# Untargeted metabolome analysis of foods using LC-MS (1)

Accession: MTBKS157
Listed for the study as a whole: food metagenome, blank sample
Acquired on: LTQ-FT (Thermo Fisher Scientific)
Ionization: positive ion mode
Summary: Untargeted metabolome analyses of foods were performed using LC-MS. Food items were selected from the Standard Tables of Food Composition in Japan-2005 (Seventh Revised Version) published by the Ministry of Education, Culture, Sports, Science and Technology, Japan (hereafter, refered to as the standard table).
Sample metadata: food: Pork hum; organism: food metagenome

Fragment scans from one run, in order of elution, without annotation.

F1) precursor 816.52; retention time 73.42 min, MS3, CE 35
(798.45,999); (550.76,889); (743.82,526)
(729.03,432); (601.10,297)

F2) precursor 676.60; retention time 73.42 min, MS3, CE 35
(275.73,999)

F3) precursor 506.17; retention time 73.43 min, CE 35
(254.14,999); (253.10,414); (487.20,117)
(487.98,114); (268.24,58); (356.06,43)
(403.04,41); (269.21,39); (415.75,31)
(388.11,30)

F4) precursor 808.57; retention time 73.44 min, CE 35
(790.41,999); (772.70,775); (690.55,701)
(754.61,414); (650.64,405); (791.05,110)
(478.61,39)

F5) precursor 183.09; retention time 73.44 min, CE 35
(164.92,999); (146.83,529); (128.96,83)

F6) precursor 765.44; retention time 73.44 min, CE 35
(749.22,999); (740.54,891); (746.48,569)
(654.81,451); (598.60,400); (609.45,183)
(607.64,163); (457.08,107); (731.33,107)

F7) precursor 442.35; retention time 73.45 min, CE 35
(239.06,999); (144.99,479); (245.32,475)
(221.15,336); (383.20,327); (263.25,273)
(161.11,146); (423.44,126); (241.17,91)
(204.33,71); (269.49,69); (309.35,57)
(255.28,57); (287.39,55); (295.36,52)
(144.13,51); (212.86,50); (393.30,45)

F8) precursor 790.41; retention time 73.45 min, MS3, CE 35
(772.60,999); (754.65,271); (690.45,58)

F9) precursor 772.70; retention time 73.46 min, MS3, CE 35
(593.88,999); (341.17,870); (744.53,460)
(754.45,460)

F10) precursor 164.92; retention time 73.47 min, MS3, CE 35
(146.93,999); (129.01,149); (68.93,48)

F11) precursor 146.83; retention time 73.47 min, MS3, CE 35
(68.77,999); (128.72,559); (80.94,282)
(111.12,202)

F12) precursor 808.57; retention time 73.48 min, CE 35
(790.59,999); (690.51,645); (650.50,530)
(772.62,490); (754.53,108)

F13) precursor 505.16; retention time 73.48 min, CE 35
(253.11,999); (254.24,769); (487.97,530)
(487.08,369); (361.74,208); (475.37,142)
(325.36,128); (451.59,70); (387.30,42)
(435.45,35)

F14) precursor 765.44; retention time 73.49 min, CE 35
(507.33,999); (693.40,747); (727.97,549)
(617.39,543); (440.45,534); (748.74,433)
(750.75,412); (300.54,373); (554.62,311)
(438.89,199); (597.48,150); (441.56,119)
(560.54,98)

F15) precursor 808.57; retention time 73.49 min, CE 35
(790.46,999); (791.45,908); (690.43,702)
(772.64,691); (691.57,499); (773.55,488)
(650.55,428); (651.44,251); (754.53,129)
(755.67,107); (771.02,60); (792.14,43)

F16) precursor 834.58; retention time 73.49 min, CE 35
(816.54,999); (798.70,769); (716.32,559)
(676.56,283); (780.09,99); (788.29,97)
(780.87,79); (586.07,48); (775.81,39)
(638.44,31)

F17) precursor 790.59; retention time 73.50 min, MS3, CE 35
(772.67,999); (641.56,610); (672.79,295)

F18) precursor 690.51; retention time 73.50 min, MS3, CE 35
(616.62,999); (326.74,575)

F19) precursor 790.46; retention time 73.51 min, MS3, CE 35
(772.73,999); (621.90,98)

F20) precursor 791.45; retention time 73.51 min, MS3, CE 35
(772.39,999); (496.58,867); (773.80,527)
(755.72,276); (754.53,79)

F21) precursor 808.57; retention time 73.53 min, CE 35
(790.55,999); (772.64,739); (690.45,496)
(650.62,413); (789.95,135); (754.43,113)

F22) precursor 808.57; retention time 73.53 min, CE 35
(790.43,999); (690.44,757); (791.47,751)
(772.58,585); (773.61,520); (650.34,338)
(651.57,274); (691.54,219); (755.57,102)
(754.44,75); (747.64,53)

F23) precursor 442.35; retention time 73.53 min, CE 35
(239.10,999); (144.95,344); (220.87,295)
(245.25,291); (165.00,189); (221.63,184)
(136.95,177); (263.11,171); (351.09,149)
(368.35,142); (281.29,142); (150.84,135)
(299.26,128); (383.15,116); (424.46,113)
(156.97,105); (179.02,100); (397.45,100)

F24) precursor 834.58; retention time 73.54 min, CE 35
(716.50,999); (816.64,878); (798.66,431)
(676.53,201); (760.73,200); (699.79,156)
(797.99,123); (780.57,89); (714.54,62)
(626.54,33)

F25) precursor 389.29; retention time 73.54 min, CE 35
(371.36,999)

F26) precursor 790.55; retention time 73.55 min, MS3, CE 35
(772.55,999); (650.36,224); (754.10,51)

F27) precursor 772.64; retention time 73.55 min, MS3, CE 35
(755.27,999)

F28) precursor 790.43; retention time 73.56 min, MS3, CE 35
(772.47,999)

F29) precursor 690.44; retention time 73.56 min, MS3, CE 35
(302.06,999); (273.67,376)

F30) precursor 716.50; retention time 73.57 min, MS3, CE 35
(460.14,999)

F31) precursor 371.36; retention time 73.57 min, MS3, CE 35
(279.21,999); (261.21,616); (353.35,546)
(335.23,283); (243.31,272); (155.23,138)
(185.07,120); (173.19,106); (260.44,104)
(134.98,95); (246.04,76); (214.30,70)
(147.13,68); (233.27,65); (183.27,41)
(170.86,38); (159.17,37); (342.03,36)

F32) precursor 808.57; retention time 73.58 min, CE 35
(790.38,999); (772.48,666); (691.54,508)
(791.45,466); (773.71,444); (690.34,416)
(650.32,300); (651.53,248); (261.21,142)
(754.59,114); (717.16,81)

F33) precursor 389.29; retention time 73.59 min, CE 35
(371.31,999); (283.12,65); (332.07,45)

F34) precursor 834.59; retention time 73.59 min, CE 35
(817.59,999); (799.55,907); (676.49,770)
(798.27,576); (816.69,512); (717.56,511)
(716.59,502); (677.48,342); (653.78,135)
(769.68,130); (758.44,125); (725.35,116)
(660.86,110); (780.85,101); (813.29,96)
(781.73,93); (815.92,78); (737.02,61)

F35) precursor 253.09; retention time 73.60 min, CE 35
(237.02,999); (151.11,779); (152.06,523)
(153.07,379); (239.17,333); (199.17,197)
(227.17,144); (241.25,141); (170.20,138)
(225.98,130); (183.20,123); (104.13,122)
(153.98,108); (84.83,104); (130.96,103)
(103.14,102); (197.07,91); (155.88,84)

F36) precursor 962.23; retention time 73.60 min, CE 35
(715.19,999); (565.67,558); (361.57,504)
(944.43,428); (918.67,420); (927.44,224)
(867.88,185); (872.36,182); (528.57,70)
(614.92,41)

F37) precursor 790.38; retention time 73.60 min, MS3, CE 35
(772.64,999); (377.98,136)

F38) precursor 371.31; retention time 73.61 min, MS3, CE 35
(279.17,999); (353.49,829); (297.17,647)
(243.37,643); (179.37,454); (261.19,352)
(146.79,188); (136.86,106); (182.95,90)

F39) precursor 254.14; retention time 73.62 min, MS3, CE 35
(151.83,999); (103.17,444)

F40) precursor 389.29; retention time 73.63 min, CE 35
(371.34,999); (353.33,117); (277.42,40)
(343.47,37)

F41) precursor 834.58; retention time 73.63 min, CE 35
(817.70,999); (816.61,815); (716.38,774)
(717.70,384); (799.65,306); (677.41,274)
(676.55,210); (804.17,156); (384.36,141)
(624.39,110); (781.75,75); (798.61,64)
(523.26,49); (704.86,47); (374.93,38)
(496.66,37); (667.81,35); (285.25,35)

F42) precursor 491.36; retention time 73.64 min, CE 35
(473.22,999); (156.10,541); (445.49,389)
(180.71,189); (436.01,89); (473.97,56)
(427.47,49); (449.74,42); (336.00,35)

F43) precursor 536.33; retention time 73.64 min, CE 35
(518.41,999); (183.99,183); (500.41,86)
(503.70,73)

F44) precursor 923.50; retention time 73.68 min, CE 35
(423.39,999); (369.31,601); (663.71,344)
(565.39,261); (853.97,222); (864.60,220)
(905.77,214); (566.93,200); (607.05,194)
(493.06,151); (891.89,125); (521.38,102)
(599.36,89); (887.21,89); (549.10,84)
(581.72,80); (571.15,75); (645.11,73)

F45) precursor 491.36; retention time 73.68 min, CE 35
(473.37,999); (445.39,628); (156.03,456)
(227.15,120); (385.31,83); (455.46,49)
(361.20,39)

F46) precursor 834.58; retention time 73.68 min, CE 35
(817.60,999); (716.63,824); (816.59,815)
(798.77,556); (781.61,418); (799.69,381)
(677.68,273); (676.66,206); (717.60,194)
(798.03,164); (694.28,125); (780.65,105)
(581.21,87); (594.30,74); (270.96,53)
(682.69,48); (801.38,47)

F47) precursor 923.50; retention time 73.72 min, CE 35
(581.31,999); (423.19,543); (725.26,410)
(743.12,252); (864.68,170); (567.12,150)
(518.05,104)

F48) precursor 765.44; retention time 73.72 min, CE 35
(439.46,999); (747.69,420); (597.68,255)
(685.17,105); (632.31,101); (468.23,71)

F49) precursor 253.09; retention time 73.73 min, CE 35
(253.07,999); (151.01,174); (151.99,38)
(238.17,32); (128.97,18); (225.14,18)
(226.09,8); (141.11,8); (193.90,7)
(179.18,7); (239.06,6); (197.05,6)

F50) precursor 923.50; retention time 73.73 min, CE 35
(900.44,999); (905.82,278); (798.77,241)
(708.37,211); (405.10,189); (494.40,175)
(744.75,136); (540.22,115); (581.34,109)
(725.50,94); (645.34,41)

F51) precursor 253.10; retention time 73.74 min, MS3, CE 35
(118.68,999)

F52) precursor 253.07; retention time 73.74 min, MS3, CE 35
(253.14,999); (197.15,870); (239.32,778)
(152.02,600); (224.85,492); (150.83,429)
(129.01,417); (184.64,317); (210.16,221)

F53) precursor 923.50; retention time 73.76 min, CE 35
(581.45,999); (725.38,915); (567.14,897)
(423.41,775); (724.63,463); (887.38,284)
(599.27,218); (742.72,206); (566.38,152)
(905.42,142); (295.39,109); (333.25,89)
(309.38,79); (403.16,69); (339.24,56)
(405.40,51); (512.17,50); (667.37,49)

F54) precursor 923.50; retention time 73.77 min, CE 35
(423.34,999); (581.57,883); (582.60,864)
(331.76,458); (600.29,295); (726.06,239)
(743.20,151); (852.79,147); (406.59,122)
(568.17,88); (562.03,78)

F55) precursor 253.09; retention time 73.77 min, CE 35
(253.11,999); (151.02,183); (151.99,54)
(238.08,25); (239.06,22); (128.95,19)
(195.39,19); (209.17,18); (124.02,18)
(128.18,15); (141.98,15); (197.18,14)
(236.16,14); (198.15,12); (224.99,11)
(226.30,11); (166.12,11); (236.82,9)

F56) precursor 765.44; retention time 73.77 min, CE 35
(747.48,999); (439.21,722); (603.80,358)
(431.21,343); (715.28,264); (711.84,255)
(706.51,226); (359.82,152); (597.32,95)
(718.99,95); (457.30,87); (603.14,78)

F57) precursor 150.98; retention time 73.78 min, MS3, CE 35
(79.00,999); (94.86,947)

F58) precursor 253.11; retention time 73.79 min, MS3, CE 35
(253.12,999); (238.13,946); (150.93,884)
(225.07,318); (155.60,145); (180.24,120)
(118.86,50); (151.96,50); (169.06,40)

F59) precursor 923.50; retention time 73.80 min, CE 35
(424.40,999); (582.50,865); (724.65,727)
(568.00,619); (664.75,429); (423.49,423)
(725.36,326); (581.38,204); (906.38,183)
(726.18,177); (567.13,161); (451.28,118)
(493.79,57); (406.57,52); (550.27,49)
(407.81,31)

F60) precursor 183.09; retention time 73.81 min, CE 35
(164.94,999); (146.93,441); (128.91,97)

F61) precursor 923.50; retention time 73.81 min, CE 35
(583.33,999); (835.28,998); (423.38,777)
(568.27,694); (727.50,661); (725.71,599)
(726.53,485); (424.41,448); (866.65,440)
(581.84,347); (550.95,337); (906.86,293)
(744.98,291); (569.50,161); (800.24,64)

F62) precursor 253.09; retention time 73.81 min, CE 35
(253.11,999); (151.01,140); (238.18,53)
(225.18,21); (197.09,18); (151.95,17)
(169.14,16); (129.92,11); (180.10,10)
(211.16,9); (165.04,8); (185.84,7)
(102.99,7); (226.01,6); (236.07,6)
(218.22,6); (154.86,5); (210.11,5)

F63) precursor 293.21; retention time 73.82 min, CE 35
(275.17,999); (219.23,55); (257.23,44)

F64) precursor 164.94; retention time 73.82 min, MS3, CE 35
(146.95,999); (128.98,420); (90.97,45)
(68.86,30)

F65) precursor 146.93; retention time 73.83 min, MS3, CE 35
(68.91,999); (128.84,276); (83.01,92)
(84.69,91); (110.89,58); (71.03,36)

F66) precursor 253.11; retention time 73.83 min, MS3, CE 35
(95.30,999); (164.99,702); (237.94,686)
(68.76,455); (151.02,423)

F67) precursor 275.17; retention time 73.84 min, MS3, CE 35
(219.20,999); (159.05,911); (257.30,820)
(239.18,774); (173.17,155); (229.22,135)
(147.06,122); (125.01,111); (133.20,83)
(179.18,82); (215.13,82); (105.12,79)
(183.33,66); (157.06,49); (153.00,46)
(203.32,45); (131.11,39); (191.04,37)

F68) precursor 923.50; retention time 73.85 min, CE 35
(910.42,999); (841.12,934); (423.22,868)
(726.39,807); (422.10,697); (425.42,581)
(568.06,526); (701.85,484); (407.64,482)
(727.31,414); (665.13,334); (601.08,167)
(679.22,100)

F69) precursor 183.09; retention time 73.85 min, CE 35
(164.89,999); (146.82,480); (128.85,95)

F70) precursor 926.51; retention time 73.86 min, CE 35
(688.50,999); (423.60,825); (583.92,577)
(704.01,543); (422.98,421); (584.73,420)
(746.04,401); (881.11,371); (728.34,334)
(726.17,308); (443.18,288); (810.47,218)
(425.34,190); (743.58,119)

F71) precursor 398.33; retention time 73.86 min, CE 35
(339.29,999); (283.15,404); (237.24,390)
(219.25,265); (227.18,210); (255.07,187)
(269.12,170); (157.21,156); (380.42,114)
(181.19,103); (195.37,82); (166.97,82)
(162.94,69); (297.03,65); (148.92,64)
(241.23,60); (370.06,39); (181.91,37)

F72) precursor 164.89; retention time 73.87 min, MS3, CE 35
(147.00,999); (128.97,195); (68.86,65)

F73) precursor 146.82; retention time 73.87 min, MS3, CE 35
(68.93,999); (128.97,390)

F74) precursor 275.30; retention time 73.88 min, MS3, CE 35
(257.20,999); (159.06,833); (239.23,822)
(219.20,807); (229.33,252); (201.24,242)
(105.01,187); (146.97,182); (145.12,134)
(157.17,107); (203.29,105); (197.23,92)
(143.00,85); (177.24,77); (173.16,74)
(130.88,67); (119.09,62); (175.25,56)
